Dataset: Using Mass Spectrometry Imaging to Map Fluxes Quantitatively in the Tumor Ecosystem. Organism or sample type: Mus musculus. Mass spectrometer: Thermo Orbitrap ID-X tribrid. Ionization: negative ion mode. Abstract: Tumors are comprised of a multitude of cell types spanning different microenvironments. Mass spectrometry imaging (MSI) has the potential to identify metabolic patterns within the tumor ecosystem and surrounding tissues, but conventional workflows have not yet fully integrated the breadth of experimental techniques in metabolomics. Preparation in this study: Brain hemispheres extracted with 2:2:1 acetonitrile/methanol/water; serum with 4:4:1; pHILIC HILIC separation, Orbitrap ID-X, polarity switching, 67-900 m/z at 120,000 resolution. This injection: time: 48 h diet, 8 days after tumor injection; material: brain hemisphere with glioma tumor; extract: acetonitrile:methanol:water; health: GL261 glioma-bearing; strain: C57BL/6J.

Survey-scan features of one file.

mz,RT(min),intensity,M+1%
94.981,4.87,6.7e5,-
76.970,4.87,2.0e5,-
91.022,4.87,1.5e5,-
166.054,4.87,8.4e4,4
172.958,4.87,8.0e4,-
116.071,4.87,5.8e4,7
116.072,4.93,1.1e5,4
91.022,5.03,1.4e5,-
92.035,5.03,8.8e4,-
154.947,5.03,8.7e4,-
172.958,5.03,8.3e4,-
147.030,5.03,6.0e4,-
139.984,5.03,5.4e4,5
94.981,5.06,6.5e5,-
191.020,5.06,7.7e4,-
129.019,5.06,6.5e4,-
76.970,5.16,1.9e5,-
251.063,5.16,1.4e5,-
245.043,5.16,1.1e5,10
248.053,5.16,9.1e4,21
78.959,5.16,5.7e4,-
76.970,5.22,1.8e5,-
92.035,5.22,8.2e4,-
282.084,5.22,8.0e4,16
287.101,5.22,4.6e4,24
201.071,5.22,3.9e4,-
94.981,5.25,6.2e5,-
103.040,5.25,2.8e5,-
172.958,5.25,8.9e4,-
191.020,5.25,7.7e4,7
89.024,5.28,9.4e4,-
92.035,5.28,7.7e4,-
147.030,5.28,5.8e4,-
89.024,5.35,8.6e4,-
180.067,5.38,3.1e5,6
222.098,5.38,1.1e5,6
101.024,5.38,7.0e4,4
174.017,5.38,6.2e4,-
181.044,5.44,1.2e5,-
308.099,5.44,9.1e4,12
94.980,5.44,6.5e4,-
87.009,5.47,9.5e4,-
176.028,5.50,2.8e5,-
76.970,5.50,1.9e5,-
178.035,5.50,9.9e4,-
179.038,5.50,5.5e4,-
175.021,5.53,1.1e5,8
180.041,5.53,7.9e4,-
175.025,5.56,5.6e6,8
181.045,5.56,6.2e5,-
174.017,5.56,2.2e5,17
87.009,5.56,1.9e5,6
178.035,5.56,1.5e5,-
91.022,5.56,1.4e5,-
115.004,5.56,1.1e5,-
94.981,5.59,4.8e5,-
351.057,5.59,4.3e5,11
103.040,5.59,2.4e5,-
76.970,5.59,1.9e5,-
359.043,5.59,7.4e4,17
373.039,5.62,6.7e4,12
357.077,5.62,5.6e4,7
91.022,5.65,1.3e5,-
94.980,5.68,5.0e5,-
238.021,5.68,4.7e4,7
154.947,5.77,8.4e4,-
94.981,5.81,5.4e5,-
172.958,5.81,9.2e4,-
166.054,5.81,6.5e4,-
116.928,5.84,6.7e4,-
78.959,5.87,6.7e4,-
147.030,5.90,5.0e4,5
129.019,5.90,4.0e4,7
124.006,5.96,2.5e5,7
118.051,5.99,1.2e5,-
78.959,6.05,7.6e5,0
110.985,6.05,4.6e5,1
471.071,6.05,2.0e5,10
499.053,6.05,9.0e4,10
81.953,6.05,8.0e4,-
124.007,6.08,7.0e6,3
79.957,6.08,1.6e6,-
346.056,6.08,9.9e5,10
249.022,6.08,6.9e5,3
351.072,6.08,4.6e5,23
79.957,6.08,2.4e5,-
350.069,6.08,8.5e4,-
349.066,6.08,7.9e4,-
476.088,6.08,7.7e4,33
125.007,6.08,5.4e4,8
354.083,6.08,4.1e4,-
124.004,6.11,5.9e4,-
88.040,6.14,3.6e5,-
381.110,6.14,8.8e4,12
384.120,6.14,6.5e4,8
318.096,6.17,1.3e5,13
171.006,6.17,1.1e5,7
321.106,6.17,9.1e4,5
174.016,6.17,8.3e4,-
256.096,6.17,7.8e4,11
259.106,6.17,6.3e4,-
197.022,6.17,4.6e4,11
387.165,6.20,1.3e5,14
390.175,6.20,9.2e4,-
92.034,6.20,5.3e4,-
130.062,6.23,2.5e6,5
261.132,6.23,2.0e5,8
89.044,6.23,1.0e5,4
311.088,6.23,8.8e4,-
392.201,6.23,5.2e4,-
309.081,6.23,4.7e4,-
311.093,6.25,1.3e6,-
310.090,6.25,9.3e5,-
306.077,6.25,7.0e5,27
309.087,6.25,6.8e5,-
149.056,6.25,6.3e5,12
312.097,6.25,4.7e5,-
308.083,6.25,3.7e5,-
94.981,6.25,3.7e5,-
313.100,6.25,3.3e5,13
130.060,6.25,2.6e5,-
91.022,6.25,1.4e5,-
147.049,6.25,1.1e5,19
89.024,6.25,8.7e4,-
112.052,6.25,5.2e4,-
313.089,6.25,4.7e4,-
90.047,6.25,4.3e4,-
132.048,6.25,4.0e4,18
151.062,6.28,2.0e6,0
150.059,6.28,1.5e6,7
146.046,6.28,2.0e5,5
76.970,6.28,1.6e5,-
133.052,6.28,1.3e5,-
193.073,6.28,7.0e4,-
194.076,6.28,5.8e4,-
195.080,6.28,4.8e4,-
104.063,6.28,3.9e4,-
151.062,6.34,2.9e6,0
148.053,6.34,9.4e5,-
147.049,6.34,3.3e5,-
106.069,6.34,1.5e5,-
105.066,6.34,1.2e5,-
104.063,6.34,6.5e4,-
94.980,6.37,3.9e4,-
91.022,6.40,1.1e5,-
148.071,6.40,1.0e5,-
147.068,6.40,5.8e4,-
103.004,6.40,4.0e4,-
177.050,6.48,8.0e5,-
145.062,6.48,1.6e5,-
135.040,6.48,8.4e4,-
134.036,6.48,4.8e4,-
133.061,6.48,4.6e4,-
150.078,6.51,1.3e6,-
148.072,6.51,9.9e5,-
149.075,6.51,9.2e5,8
147.069,6.51,5.3e5,9
146.065,6.51,1.9e5,-
130.051,6.51,1.3e5,-
132.068,6.51,7.7e4,-
133.033,6.51,6.4e4,-
131.065,6.51,5.7e4,-
94.981,6.54,4.8e5,-
135.068,6.54,3.0e5,-
132.030,6.54,8.5e4,-
173.496,6.54,7.3e4,-
255.233,6.54,5.2e4,21
180.061,6.57,1.0e7,0
178.054,6.57,7.8e6,5
174.041,6.57,7.7e6,15
179.057,6.57,7.4e6,11
177.051,6.57,4.2e6,15
134.037,6.57,3.6e5,17
103.040,6.57,3.1e5,5
78.959,6.57,3.0e5,-
134.064,6.57,2.5e5,10
76.970,6.57,2.4e5,-
244.059,6.57,1.6e5,10
90.047,6.57,1.5e5,-
106.069,6.57,1.4e5,-
132.058,6.57,1.0e5,-
105.066,6.57,9.8e4,-
104.063,6.57,9.4e4,-
355.109,6.57,8.4e4,-
160.061,6.57,8.0e4,-
89.044,6.57,7.5e4,-
359.122,6.57,6.9e4,-
354.105,6.57,5.9e4,-
356.112,6.57,5.6e4,-
96.970,6.57,5.5e4,-
360.126,6.57,5.4e4,-
117.030,6.57,4.0e4,-
131.054,6.57,4.0e4,-
136.044,6.60,7.6e5,-
135.040,6.60,5.7e5,15
174.039,6.60,3.8e5,5
91.051,6.60,3.0e5,-
133.061,6.60,2.1e5,9
130.051,6.60,1.8e5,-
133.034,6.60,1.5e5,-
